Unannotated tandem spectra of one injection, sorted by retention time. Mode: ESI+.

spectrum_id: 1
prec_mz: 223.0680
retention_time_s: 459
data:
  191.0063: 44
  207.0355: 52
  209.0165: 100
  210.0170: 8
  211.0202: 8

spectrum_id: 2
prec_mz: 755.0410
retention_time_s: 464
data:
  99.0850: 21
  117.0971: 100
  118.0991: 21
  175.1374: 87
  186.1303: 26
  233.1780: 71
  255.1630: 18
  291.2182: 21
  429.2851: 15
  447.2971: 23
  563.3745: 14
  752.5037: 22

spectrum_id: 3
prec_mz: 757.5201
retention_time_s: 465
data:
  81.0358: 2
  117.0966: 10
  118.0988: 1
  157.1069: 1
  157.1260: 1
  175.1378: 8
  186.1273: 2
  215.1493: 1
  233.1790: 5
  244.1694: 1
  291.2244: 2
  313.2016: 2
  344.1902: 1
  389.2546: 1
  429.2886: 1
  505.3457: 1
  564.3811: 1
  679.4555: 2
  680.4684: 1
  737.5068: 1
  757.5206: 100

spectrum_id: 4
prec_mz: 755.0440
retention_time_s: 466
data:
  115.0806: 16
  117.0966: 100
  175.1370: 74
  186.1275: 21
  215.1486: 9
  233.1763: 34
  234.1818: 9
  255.1604: 7
  291.2193: 18
  313.2035: 12
  349.2568: 8
  371.2433: 9
  389.2552: 15
  429.2905: 10
  447.2917: 8
  487.3144: 7
  563.3730: 7
  603.4066: 7
  621.4201: 8
  737.5111: 7

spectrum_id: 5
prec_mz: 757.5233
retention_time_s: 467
data:
  59.0570: 1
  81.0371: 2
  87.0506: 1
  99.0862: 1
  115.0806: 1
  117.0964: 15
  157.1098: 1
  175.1385: 7
  176.1385: 1
  186.1285: 5
  215.1505: 1
  233.1795: 4
  244.1701: 1
  255.1619: 2
  273.1994: 1
  291.2186: 2
  313.2052: 3
  344.1830: 1
  371.2388: 1
  389.2501: 2
  487.3273: 1
  506.3485: 1
  679.4579: 1
  737.4999: 2
  757.5227: 100

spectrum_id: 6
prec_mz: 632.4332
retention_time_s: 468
data:
  73.0549: 2
  91.0631: 3
  99.0843: 3
  154.0891: 2
  157.1295: 12
  207.0373: 3
  223.0685: 16
  224.0682: 8
  225.0496: 10
  227.0448: 5
  268.0067: 2
  281.0522: 2
  283.0513: 3
  285.0129: 6
  286.0132: 6
  287.0115: 6
  299.0676: 12
  300.0658: 9
  301.0651: 8
  302.0636: 3
  313.2045: 2
  353.2376: 3
  355.0732: 20
  356.0743: 21
  357.0705: 14
  358.0685: 4
  359.0343: 7
  360.0294: 7
  361.0296: 4
  371.1065: 4
  372.1015: 3
  373.0925: 3
  611.4180: 2
  632.4329: 100

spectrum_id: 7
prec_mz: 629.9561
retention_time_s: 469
data:
  73.0534: 9
  91.0635: 6
  149.0512: 9
  157.1284: 15
  167.0593: 5
  223.0666: 54
  224.0672: 11
  225.0474: 29
  226.0506: 5
  267.0026: 7
  281.0510: 11
  282.0561: 5
  285.0128: 40
  286.0135: 13
  287.0098: 9
  297.0814: 8
  299.0644: 50
  300.0648: 14
  301.0621: 8
  355.0731: 100
  356.0729: 21
  357.0685: 13
  359.0330: 31
  360.0308: 13
  361.0293: 7
  362.0269: 4
  371.1054: 25
  373.0905: 6
  429.0904: 14

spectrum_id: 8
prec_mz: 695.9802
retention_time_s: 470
data:
  87.0498: 100
  117.0952: 33
  145.0877: 36
  203.1289: 28
  261.1669: 37
  675.4537: 47
  693.4692: 73

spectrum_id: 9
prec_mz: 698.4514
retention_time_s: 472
data:
  87.0502: 21
  117.0962: 9
  200.1293: 4
  203.1353: 8
  223.0661: 4
  299.0749: 4
  355.0743: 4
  675.4504: 6
  675.9562: 5
  698.4558: 100

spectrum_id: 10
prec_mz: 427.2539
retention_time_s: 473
data:
  164.9893: 21
  179.0063: 26
  180.9844: 45
  181.9856: 7
  183.0005: 23
  183.9964: 8
  194.9999: 56
  196.0005: 11
  196.9810: 24
  197.0152: 100
  198.0171: 10
  198.9945: 55
  199.9949: 10
  200.9919: 7
  210.9941: 35
  213.0099: 76
  214.0089: 22
  214.9901: 63
  215.9907: 9
  217.0040: 11
  229.0058: 70
  230.0060: 17
  231.0128: 15
  232.0205: 8
  233.0028: 25
  247.0159: 38
  247.0677: 11
  248.0130: 10
  248.0743: 9
  263.0592: 17
  265.0782: 44
  266.0811: 11
  279.0917: 19
  281.0732: 38
  282.0751: 12
  427.2533: 78

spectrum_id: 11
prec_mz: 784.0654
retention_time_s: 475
data:
  87.0491: 19
  117.0958: 89
  175.1369: 100
  186.1279: 37
  233.1805: 40
  371.2439: 20

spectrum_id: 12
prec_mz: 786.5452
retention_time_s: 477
data:
  81.0395: 1
  99.0869: 1
  115.0808: 1
  117.0967: 11
  157.1090: 1
  175.1380: 6
  186.1286: 5
  215.1500: 1
  233.1769: 4
  244.1722: 2
  255.1609: 1
  291.2216: 2
  313.2014: 2
  331.2191: 1
  371.2461: 2
  372.2448: 1
  389.2530: 2
  390.2545: 1
  429.2813: 1
  430.2897: 1
  505.3357: 1
  561.3688: 1
  621.4202: 1
  661.4420: 1
  737.5027: 1
  786.5432: 100

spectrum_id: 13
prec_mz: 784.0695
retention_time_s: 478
data:
  87.0520: 11
  99.0841: 9
  115.0785: 11
  117.0969: 100
  157.1084: 12
  175.1366: 91
  186.1285: 39
  215.1497: 26
  233.1787: 43
  244.1630: 10
  255.1621: 12
  291.2189: 15
  313.2042: 10
  331.2134: 12
  349.2630: 12
  371.2462: 8
  389.2611: 12
  429.2851: 19
  430.2911: 11
  447.2929: 11
  487.3311: 9
  545.3653: 13
  621.4323: 8
  679.4626: 11

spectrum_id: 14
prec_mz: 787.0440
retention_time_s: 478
data:
  115.0793: 1
  117.0957: 9
  157.1290: 1
  175.1381: 8
  176.1415: 2
  186.1302: 6
  215.1532: 1
  233.1787: 7
  244.1693: 1
  291.2176: 3
  313.1967: 1
  331.2193: 1
  371.2427: 2
  389.2547: 2
  429.2854: 2
  447.2976: 3
  505.3401: 1
  545.3641: 2
  621.4181: 1
  738.5065: 1
  785.4312: 1
  785.5320: 12
  787.0432: 100

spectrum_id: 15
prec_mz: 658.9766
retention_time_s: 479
data:
  136.0653: 45
  157.1295: 100

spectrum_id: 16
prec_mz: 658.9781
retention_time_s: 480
data:
  99.0873: 95
  157.1267: 100

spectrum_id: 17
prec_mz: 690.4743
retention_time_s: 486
data:
  99.0855: 4
  115.0797: 3
  157.1268: 8
  175.1361: 2
  215.1674: 3
  355.0708: 2
  687.4839: 2
  690.4749: 100

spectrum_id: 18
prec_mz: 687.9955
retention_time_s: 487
data:
  99.0846: 32
  157.1292: 100
  175.1387: 42
  215.1678: 30
  223.0658: 30
  355.0702: 35
  429.2896: 36

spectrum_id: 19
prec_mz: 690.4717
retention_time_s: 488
data:
  99.0862: 3
  157.1270: 12
  175.1405: 2
  190.9086: 2
  206.1425: 2
  215.1696: 2
  429.2878: 2
  687.4678: 2
  690.4762: 100

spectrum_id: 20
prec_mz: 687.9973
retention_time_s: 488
data:
  117.0933: 15
  157.1273: 100
  223.0665: 14
  233.1812: 18
  255.1637: 18

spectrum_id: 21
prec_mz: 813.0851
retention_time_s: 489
data:
  115.0787: 26
  117.0962: 100
  118.1016: 11
  157.1116: 14
  175.1372: 69
  176.1384: 11
  186.1292: 48
  233.1782: 45
  234.1823: 13
  291.2186: 13
  313.2001: 17
  389.2504: 27
  429.2859: 13
  447.3008: 12
  505.3441: 14
  545.3710: 12
  603.4047: 11

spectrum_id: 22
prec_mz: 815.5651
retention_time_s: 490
data:
  81.0363: 1
  99.0849: 3
  115.0806: 2
  117.0963: 8
  157.1080: 2
  175.1371: 8
  186.1293: 4
  215.1485: 1
  233.1789: 5
  244.1695: 1
  255.1604: 2
  291.2197: 3
  313.2001: 1
  389.2536: 2
  429.2861: 1
  447.2955: 1
  487.3329: 1
  621.4258: 2
  679.4632: 2
  737.5208: 1
  795.5428: 2
  813.5358: 2
  814.0593: 1
  815.5640: 100

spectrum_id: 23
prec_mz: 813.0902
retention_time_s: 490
data:
  117.0953: 100
  157.1087: 31
  175.1380: 84
  186.1278: 24
  215.1500: 15
  233.1785: 67
  234.1809: 12
  244.1781: 13
  291.2194: 38
  331.2101: 11
  429.2830: 15
  603.4126: 11
  621.4177: 17

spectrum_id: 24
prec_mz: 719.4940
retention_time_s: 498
data:
  157.1275: 8
  215.1702: 4
  353.2374: 4
  719.4932: 100

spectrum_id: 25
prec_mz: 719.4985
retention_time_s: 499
data:
  99.0862: 5
  117.0971: 3
  157.1250: 4
  186.1287: 2
  411.2709: 3
  447.3026: 2
  719.4961: 100

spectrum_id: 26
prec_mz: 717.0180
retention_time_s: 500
data:
  99.0870: 31
  115.0810: 35
  157.1285: 100

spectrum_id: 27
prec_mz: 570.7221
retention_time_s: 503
data:
  569.3890: 6
  570.0461: 7
  570.3869: 10
  570.6664: 5
  570.7205: 87
  571.0565: 100

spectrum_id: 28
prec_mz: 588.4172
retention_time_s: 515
data:
  80.9537: 40
  117.0962: 100
  233.1805: 42
  313.2032: 51
  371.2409: 38
  438.2945: 41
  586.0510: 50

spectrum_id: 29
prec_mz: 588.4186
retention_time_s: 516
data:
  117.0935: 56
  175.1374: 100
  186.1277: 71
  233.1829: 79
  389.2543: 59

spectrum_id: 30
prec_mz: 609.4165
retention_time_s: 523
data:
  117.0955: 11
  609.4120: 100

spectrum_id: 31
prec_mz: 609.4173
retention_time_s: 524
data:
  107.9728: 3
  115.0800: 4
  117.0963: 10
  389.2522: 3
  606.3895: 5
  607.4117: 3
  609.4163: 100

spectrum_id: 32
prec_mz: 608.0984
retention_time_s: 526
data:
  117.0959: 83
  175.1360: 65
  176.0712: 33
  186.1298: 45
  233.1755: 43
  331.2096: 33
  387.2412: 36
  429.2820: 56
  605.4216: 100
  606.4197: 43

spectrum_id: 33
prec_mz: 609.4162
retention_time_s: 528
data:
  115.0809: 1
  117.0963: 4
  175.1359: 4
  233.1741: 2
  313.2025: 4
  351.2319: 2
  389.2544: 1
  429.2859: 2
  447.2977: 1
  467.3156: 1
  609.4146: 100

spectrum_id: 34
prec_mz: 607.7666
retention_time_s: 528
data:
  115.0814: 26
  117.0970: 100
  175.1357: 65
  233.1809: 34
  331.2133: 31
  371.2405: 41
  380.2484: 29
  505.3386: 30
  604.4036: 40
  605.4341: 40

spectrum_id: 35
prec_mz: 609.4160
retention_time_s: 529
data:
  87.0497: 1
  117.0961: 6
  175.1380: 3
  186.1318: 2
  215.1497: 2
  233.1771: 3
  313.2027: 2
  371.2507: 2
  429.2842: 2
  487.3312: 2
  496.3298: 2
  607.4312: 2
  609.4154: 100

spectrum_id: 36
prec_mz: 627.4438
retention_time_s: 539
data:
  117.0984: 53
  175.1375: 49
  223.0704: 32
  233.1764: 20
  285.0171: 22
  355.0707: 86
  371.1065: 24
  389.2498: 41
  624.0347: 100
  625.0389: 23
  625.3290: 22

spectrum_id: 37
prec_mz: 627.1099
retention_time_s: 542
data:
  117.0965: 56
  118.1006: 13
  175.1381: 38
  186.1290: 27
  223.0668: 15
  233.1781: 25
  244.1692: 12
  313.2037: 21
  355.0762: 19
  356.0748: 13
  357.0752: 13
  429.2934: 16
  447.2971: 14
  487.3175: 13
  542.0192: 13
  621.4165: 14
  623.0268: 14
  624.0381: 100
  625.0477: 18

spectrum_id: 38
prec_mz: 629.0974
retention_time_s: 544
data:
  117.0967: 7
  157.1091: 2
  175.1369: 5
  186.1310: 2
  223.0656: 2
  233.1784: 3
  299.0631: 2
  313.2022: 3
  371.2494: 2
  389.2508: 2
  429.2864: 3
  447.2924: 2
  487.3321: 2
  505.3362: 2
  583.3863: 2
  621.4218: 1
  629.0977: 100

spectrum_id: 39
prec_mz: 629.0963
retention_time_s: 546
data:
  81.0382: 1
  115.0801: 2
  117.0964: 6
  175.1377: 3
  233.1780: 3
  313.1996: 2
  355.0719: 2
  371.2466: 3
  389.2570: 3
  409.2716: 1
  447.2969: 2
  505.3345: 2
  563.3835: 1
  621.4176: 1
  629.0972: 100

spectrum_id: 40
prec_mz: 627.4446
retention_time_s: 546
data:
  81.0384: 40
  117.0961: 100
  175.1377: 87
  186.1256: 29
  215.1470: 39
  223.0720: 49
  233.1789: 44
  291.2214: 39
  313.2044: 72
  351.2295: 30
  389.2488: 33
  447.2943: 47
  621.4199: 44
  624.0334: 92

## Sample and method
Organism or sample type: Staphylococcus aureus
MS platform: maXis
Preparation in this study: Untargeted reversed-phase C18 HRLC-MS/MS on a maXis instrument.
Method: RP-C18 untargeted LC-MS/MS, maXis
Medium: RPMI
Data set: UCSD U01 iARM Set01 COM01 RPMI Metabolomics Untargeted RP-C18
